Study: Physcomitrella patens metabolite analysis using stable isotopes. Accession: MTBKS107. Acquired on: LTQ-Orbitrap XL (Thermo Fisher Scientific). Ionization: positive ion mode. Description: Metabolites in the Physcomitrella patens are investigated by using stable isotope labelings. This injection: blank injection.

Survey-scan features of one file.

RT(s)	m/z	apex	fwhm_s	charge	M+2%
1621	278.196	3.7e3	144	-	-
1621	188.621	3.7e3	982	-	-
1621	420.295	3.6e3	53	-	-
1621	185.117	3.4e3	115	-	-
1621	578.292	3.2e3	29	-	-
1624	190.995	5.0e3	41	-	-
1624	223.072	4.3e3	70	-	-
1624	786.252	4.1e3	220	-	-
1624	225.068	3.6e3	147	-	-
1624	346.186	3.3e3	140	-	-
1626	280.248	8.5e3	12	-	-
1626	240.123	7.4e3	10	-	-
1626	198.114	5.8e3	117	-	-
1626	133.086	4.5e3	10	-	-
1626	935.291	4.4e3	382	-	-
1628	289.042	1.2e4	112	-	-
1628	294.227	7.6e3	104	-	-
1628	255.159	3.9e3	135	-	-
1628	230.175	3.8e3	146	-	-
1628	276.217	3.7e3	131	-	-
1628	109.022	3.5e3	10	-	-
1631	207.029	5.9e3	31	-	-
1631	578.195	5.5e3	34	-	-
1631	195.079	3.8e3	89	-	-
1631	131.930	3.7e3	63	-	-
1631	223.073	3.5e3	29	-	-
1631	223.049	3.5e3	27	-	-
1633	304.175	1.4e4	22	-	-
1636	274.201	1.9e4	34	-	-
1636	223.076	3.2e3	39	-	-
1638	316.212	1.2e4	77	-	-
1638	195.091	9.3e3	68	-	-
1638	440.348	7.1e3	22	-	-
1638	142.961	3.9e3	53	-	-
1638	437.312	3.4e3	65	-	-
1640	366.248	9.3e3	152	-	-
1640	244.190	3.6e3	26	-	-
1640	207.031	3.5e3	43	-	-
1645	223.060	1.2e4	29	-	-
1645	168.513	3.4e3	22	-	-
1648	245.988	1.1e4	124	-	-
1650	195.084	1.1e4	36	-	-
1650	371.226	4.3e3	87	-	-
1650	464.373	3.4e3	32	-	-
1653	444.057	6.8e3	118	-	-
1653	446.054	4.0e3	82	-	-
1653	299.912	3.7e3	121	-	-
1658	392.373	3.8e3	126	-	-
1658	284.206	3.7e3	245	-	-
1658	695.390	3.3e3	22	-	-
1660	401.304	7.3e3	97	-	-
1660	290.232	4.6e3	22	-	-
1660	372.238	3.3e3	48	-	-
1662	660.164	5.5e3	128	-	-
1662	223.053	4.2e3	133	-	-
1665	268.212	6.3e3	29	-	-
1665	424.290	4.1e3	284	-	-
1665	293.196	3.3e3	24	-	-
1667	442.060	5.7e3	114	-	-
1667	473.996	4.4e3	10	-	-
1667	578.335	4.4e3	17	-	-
1667	188.618	4.2e3	678	-	-
1667	370.258	3.4e3	29	-	-
1667	430.280	3.4e3	31	-	-
1670	223.059	1.2e4	19	-	-
1670	195.083	7.7e3	39	-	-
1670	282.227	5.1e3	208	-	-
1670	578.231	4.7e3	24	-	-
1670	495.166	4.6e3	10	-	-
1670	352.269	4.2e3	116	-	-
1670	300.217	4.1e3	41	-	-
1670	435.168	3.4e3	143	-	-
1672	223.072	5.0e3	58	-	-
1672	255.243	4.8e3	245	-	-
1672	578.215	4.0e3	31	-	-
1672	314.269	3.5e3	148	-	-
1674	339.991	4.9e3	143	-	-
1674	425.244	4.4e3	99	-	-
1674	188.621	4.1e3	753	-	-
1674	492.389	4.1e3	213	-	-
1674	333.210	3.9e3	223	-	-
1674	446.238	3.5e3	60	-	-
1674	336.012	3.3e3	48	-	-
1677	344.206	6.7e3	252	-	-
1677	348.274	4.6e3	177	-	-
1677	317.191	4.0e3	29	-	-
1677	388.044	3.8e3	75	-	-
1677	263.169	3.6e3	99	-	-
1677	474.269	3.6e3	60	-	-
1679	263.175	1.3e4	101	-	-
1679	552.111	1.3e4	143	-	-
1679	374.217	8.7e3	155	-	-
1679	290.203	6.3e3	97	-	-
1679	578.170	5.1e3	17	-	-
1679	322.258	4.9e3	213	-	-
1679	741.197	4.5e3	102	-	-
1679	334.006	4.2e3	114	-	-
1679	363.022	3.5e3	106	-	-
1682	777.416	1.5e4	99	-	-
1682	360.201	1.4e4	34	-	-
1682	860.271	8.4e3	357	1	-
1682	272.185	8.3e3	43	-	-
1682	198.116	6.3e3	99	-	-
1682	188.625	4.7e3	621	-	-
1682	460.254	4.1e3	221	-	-
1682	186.981	3.8e3	82	-	-
1682	578.201	3.6e3	14	-	-
1682	188.652	3.2e3	201	-	-
1684	266.196	6.8e3	34	-	-
1684	435.297	5.3e3	218	-	-
1686	803.443	1.1e4	99	1	-
1686	554.108	6.3e3	133	-	-
1689	236.156	7.3e3	77	-	-
1689	579.129	6.0e3	101	-	-
1689	334.186	5.1e3	46	-	-
1689	142.961	3.3e3	39	-	-
1694	223.059	1.4e4	39	-	-
1696	375.321	9.5e3	17	-	-
1696	669.363	6.3e3	82	-	-
1696	149.023	3.6e3	19	-	-
1699	561.310	9.3e3	104	-	-
1699	613.329	9.0e3	97	-	-
1699	578.476	6.0e3	10	-	-
1699	525.092	3.6e3	92	-	-
1699	322.237	3.4e3	10	-	-
1699	179.070	3.3e3	97	-	-
1701	479.282	4.0e3	89	-	-
1701	402.212	3.8e3	14	-	-
1703	667.367	1.8e4	101	-	-
1706	397.222	1.8e4	84	-	-
1706	640.348	1.3e4	99	-	-
1706	750.398	1.2e4	101	-	-
1706	478.257	1.0e4	84	-	-
1706	182.150	8.4e3	87	-	-
1706	482.251	7.9e3	75	-	-
1706	262.201	6.2e3	27	-	-
1706	658.167	5.0e3	114	-	-
1706	590.304	4.8e3	77	-	-
1706	416.228	3.8e3	309	-	-
1706	281.247	3.3e3	48	-	-
1706	155.143	3.2e3	143	-	-
1708	507.272	1.8e4	99	-	-
1708	129.097	1.6e4	99	-	-
1708	615.326	9.1e3	94	-	-
1708	642.345	8.8e3	94	-	-
1708	295.267	8.1e3	211	-	-
1708	721.382	8.0e3	84	-	-
1708	509.270	7.0e3	82	-	-
1708	188.631	4.8e3	684	-	-
1708	188.631	4.7e3	576	-	-
1708	188.629	4.7e3	533	-	-
1708	188.628	4.6e3	445	-	-
1708	188.622	4.6e3	628	-	-
1708	188.634	4.4e3	684	-	-
1708	188.635	4.3e3	740	-	-
1708	685.186	4.1e3	94	-	-
1708	144.138	3.7e3	24	-	-
1708	372.200	3.6e3	29	-	-
1710	453.257	1.3e4	101	-	-
1710	195.090	1.1e4	24	-	-
1710	586.310	6.4e3	82	-	-
1710	182.988	4.5e3	14	-	-
1710	317.191	4.2e3	56	-	-
1710	587.336	3.6e3	48	-	-
1713	219.174	1.5e4	12	-	-
1713	550.114	1.1e4	111	-	-
1713	223.050	3.2e3	41	-	-
1715	100.112	1.2e4	82	-	-
1715	480.253	1.2e4	97	-	-
1715	561.288	5.5e3	92	-	-
1715	299.912	3.8e3	44	-	-
1715	364.342	3.6e3	164	-	-
1715	694.364	3.5e3	75	-	-
1715	464.373	3.2e3	43	-	-
1718	399.219	1.8e4	101	-	-
1718	154.121	3.3e3	10	-	-
1725	577.132	6.2e3	111	-	-
1725	223.054	5.7e3	46	-	-
1725	320.181	5.1e3	87	-	-
1725	347.225	4.1e3	99	-	-
1725	394.280	3.5e3	46	-	-
1725	695.390	3.4e3	19	-	-
1728	223.060	1.9e4	34	-	-
1728	195.084	1.1e4	7	-	-
1728	405.267	5.8e3	107	-	-
1728	408.295	4.1e3	247	-	-
1728	187.959	3.9e3	19	-	-
1728	508.275	3.8e3	58	-	-
1728	578.175	3.6e3	19	-	-
1728	393.267	3.3e3	44	-	-
1728	286.201	3.3e3	60	-	-
1728	307.010	3.2e3	19	-	-
1730	225.066	7.2e3	286	-	-
1730	452.304	4.7e3	140	-	-
1730	604.151	3.4e3	63	-	-
1732	274.165	9.3e3	24	-	-
1732	278.196	3.8e3	106	-	-
1732	436.166	3.3e3	17	-	-
1735	293.162	6.6e3	99	-	-
1735	401.216	6.2e3	97	-	-
1735	187.016	6.2e3	43	-	-
1735	361.025	4.6e3	92	-	-
1735	263.184	4.4e3	97	-	-
1735	428.235	4.2e3	84	-	-
1735	696.360	3.9e3	89	-	-
1735	380.264	3.4e3	22	-	-
1737	534.291	1.7e4	101	-	-
1737	102.128	1.6e4	99	-	-
1737	208.134	1.1e4	68	-	-
1737	195.084	8.8e3	68	-	-
1737	723.379	7.6e3	94	-	-
1737	588.307	7.0e3	94	-	-
1737	210.131	6.6e3	58	-	-
1737	190.995	6.3e3	31	-	-
1737	404.228	6.1e3	447	-	-
1737	471.076	4.7e3	97	-	-
1737	469.079	4.4e3	31	-	-
1737	252.972	4.1e3	104	-	-
1737	364.269	4.1e3	188	-	-
1737	186.981	3.8e3	181	-	-
1737	244.238	3.7e3	68	-	-
1737	372.200	3.7e3	12	-	-
1737	382.243	3.7e3	327	-	-
1737	155.131	3.6e3	17	-	-
1737	364.342	3.5e3	75	-	-
1737	258.206	3.2e3	73	-	-
1737	332.279	3.2e3	46	-	-
1740	219.174	5.8e3	10	-	-
1740	390.212	5.4e3	223	-	-
1740	453.235	4.7e3	94	-	-
1740	430.280	4.2e3	61	-	-
1740	687.183	3.9e3	94	-	-
1740	440.285	3.6e3	34	-	-
1740	368.264	3.4e3	60	-	-
1742	473.362	1.3e4	200	-	-
1742	419.278	6.5e3	12	-	-
1742	426.269	6.0e3	114	-	-
1742	336.004	5.5e3	116	-	-
1742	934.290	5.0e3	225	-	-
1742	689.468	4.2e3	116	-	-
1742	284.206	3.6e3	24	-	-
1744	335.012	1.7e4	444	-	-
1744	207.029	6.9e3	99	-	-
1744	450.288	6.5e3	216	-	-
1744	324.238	6.2e3	106	-	-
1744	432.277	6.1e3	133	-	-
1744	254.969	4.6e3	114	-	-
1744	504.280	4.4e3	53	-	-
1744	378.357	4.2e3	252	-	-
1744	284.185	4.0e3	17	-	-
1744	444.259	3.5e3	12	-	-
1747	348.201	9.8e3	87	-	-
1747	195.091	9.2e3	121	-	-
1747	198.114	5.8e3	243	-	-
1747	1221.990	5.2e3	105	-	-
1749	187.959	3.5e3	12	-	-
1752	322.237	3.3e3	19	-	-
1754	223.067	1.3e4	24	-	-
1754	242.073	3.4e3	235	-	-
1756	230.175	1.2e4	12	-	-
1756	273.169	4.3e3	44	-	-
1759	506.259	5.1e3	24	-	-
1759	370.258	4.2e3	192	-	-
1759	474.365	3.6e3	134	-	-
1759	141.091	3.3e3	24	-	-
1759	334.258	3.2e3	19	-	-
1761	187.959	3.7e3	29	-	-
1764	276.217	4.7e3	27	-	-
1766	349.241	3.9e3	63	-	-
1769	223.054	5.2e3	39	-	-
1769	191.953	4.3e3	36	-	-
1771	325.248	1.1e4	10	-	-
1771	190.071	3.8e3	36	-	-
1771	250.050	3.2e3	15	-	-
1774	224.185	1.2e4	48	-	-
1774	384.295	5.4e3	24	-	-
1774	230.984	4.8e3	75	-	-
1774	232.169	4.7e3	136	-	-
1774	628.194	4.1e3	46	-	-
1774	140.961	3.7e3	34	-	-
1774	180.159	3.5e3	20	-	-
1776	316.248	1.0e4	19	-	-
1776	200.995	9.5e3	90	-	-
1776	520.348	4.7e3	268	-	-
1776	328.915	3.7e3	109	-	-
1776	336.201	3.3e3	105	-	-
1778	253.179	4.6e3	139	-	-
1781	330.191	4.7e3	78	-	-
1783	184.933	8.6e3	154	-	-
1783	358.222	6.2e3	183	-	-
1783	353.214	5.1e3	314	-	-
1783	268.211	3.9e3	82	-	-
1783	311.037	3.9e3	204	-	-
1783	578.047	3.3e3	24	-	-
1786	223.067	1.7e4	14	-	-
1786	257.222	1.1e4	10	-	-
1786	110.521	5.1e3	17	-	-
1786	182.988	4.4e3	49	-	-
1786	178.009	4.0e3	167	-	-
1786	340.999	3.8e3	171	-	-
1786	368.264	3.4e3	36	-	-
1786	578.125	3.3e3	19	-	-
1791	578.388	3.5e3	61	-	-
1793	225.043	1.1e4	191	-	-
1795	832.240	6.4e3	179	-	-
1795	191.953	3.9e3	29	-	-
1795	200.978	3.6e3	36	-	-
1798	430.243	3.7e3	210	-	-
1798	280.162	3.4e3	31	-	-
1800	200.164	6.0e3	22	-	-
1800	320.243	5.4e3	51	-	-
1800	245.222	5.1e3	19	-	-
1800	187.959	3.6e3	22	-	-
1803	350.253	6.7e3	387	-	-
1803	155.106	4.1e3	356	-	-
1803	380.264	3.3e3	49	-	-
1803	592.369	3.2e3	51	-	-
1805	216.196	6.7e3	12	-	-
1805	281.051	6.2e3	65	-	-
1805	233.983	3.4e3	85	-	-
1807	102.034	4.2e3	112	-	-
1807	110.008	3.4e3	58	-	-
1810	360.150	6.1e3	440	-	-
1810	326.065	4.4e3	238	-	-
1810	452.285	3.8e3	136	-	-
1812	223.072	6.1e3	32	-	-
1812	141.091	3.4e3	303	-	-
1815	306.242	1.2e4	10	-	-
1815	496.311	4.5e3	206	-	-
1817	306.058	1.1e4	362	-	-
1817	293.196	5.0e3	100	-	-
1817	204.967	3.9e3	225	-	-
1820	190.995	8.5e3	12	-	-
1822	338.253	8.2e3	27	-	-
1822	834.237	3.6e3	37	-	-
1824	223.072	6.8e3	78	-	-
1824	195.080	4.2e3	76	-	-
1824	152.995	3.8e3	170	-	-
1827	534.052	4.0e3	89	-	-
1827	378.212	3.4e3	113	-	-
1832	356.279	4.0e3	56	-	-
1832	400.233	3.7e3	159	-	-
1834	248.059	1.0e4	246	-	-
1837	328.211	4.3e3	69	-	-
1839	336.253	1.6e4	10	-	-
1839	219.174	4.0e3	17	-	-
1839	187.959	3.8e3	22	-	-
1839	225.068	3.5e3	226	-	-
1839	377.038	3.4e3	32	-	-
1842	226.060	9.9e3	366	-	-
1842	226.064	6.1e3	363	-	-
1842	239.164	4.0e3	67	-	-
1842	255.195	3.4e3	118	-	-
1844	334.258	4.2e3	83	-	-
1847	223.059	1.1e4	69	-	-
1847	284.185	5.7e3	25	-	-
1847	207.032	3.2e3	44	-	-
1849	187.959	3.7e3	22	-	-
1849	178.990	3.5e3	89	-	-
1851	276.180	3.4e3	22	-	-
1854	300.217	8.3e3	17	-	-
1854	480.942	3.9e3	201	-	-
1854	578.198	3.7e3	15	-	-
1856	300.253	8.1e3	15	-	-
1856	255.159	4.4e3	353	-	-
1856	578.182	3.3e3	17	-	-
1856	300.180	3.2e3	267	-	-
1859	131.930	3.6e3	190	-	-
1861	336.238	9.1e3	164	-	-
1866	335.225	4.8e3	52	-	-
1866	232.169	3.8e3	167	-	-
1866	578.307	3.5e3	22	-	-
1866	128.107	3.3e3	52	-	-
1869	223.069	9.4e3	27	-	-
1869	223.057	7.9e3	49	-	-
1869	578.388	5.3e3	17	-	-
1869	187.959	3.9e3	34	-	-
1869	196.909	3.3e3	184	-	-
1871	223.067	1.4e4	76	-	-
1871	421.262	4.0e3	341	-	-
1871	130.521	3.5e3	121	-	-
1871	145.035	3.5e3	152	-	-
1876	186.930	4.6e3	194	-	-
1876	223.075	4.1e3	111	-	-
1876	391.252	3.3e3	91	-	-
1876	250.038	3.3e3	86	-	-
1879	223.060	1.9e4	20	-	-
1879	195.084	9.3e3	27	-	-
1879	314.232	3.3e3	101	-	-
1881	223.075	3.5e3	20	-	-
1884	402.248	9.8e3	528	1	-
1884	286.165	7.2e3	12	-	-
1886	509.194	3.2e3	17	-	-
1889	504.280	4.0e3	261	-	-
1889	311.221	3.4e3	121	-	-
1889	490.264	3.2e3	224	-	-
1893	226.180	1.3e4	10	-	-
1893	309.206	3.4e3	159	-	-
1898	290.248	1.6e4	10	-	-
1906	415.017	3.6e3	237	-	-
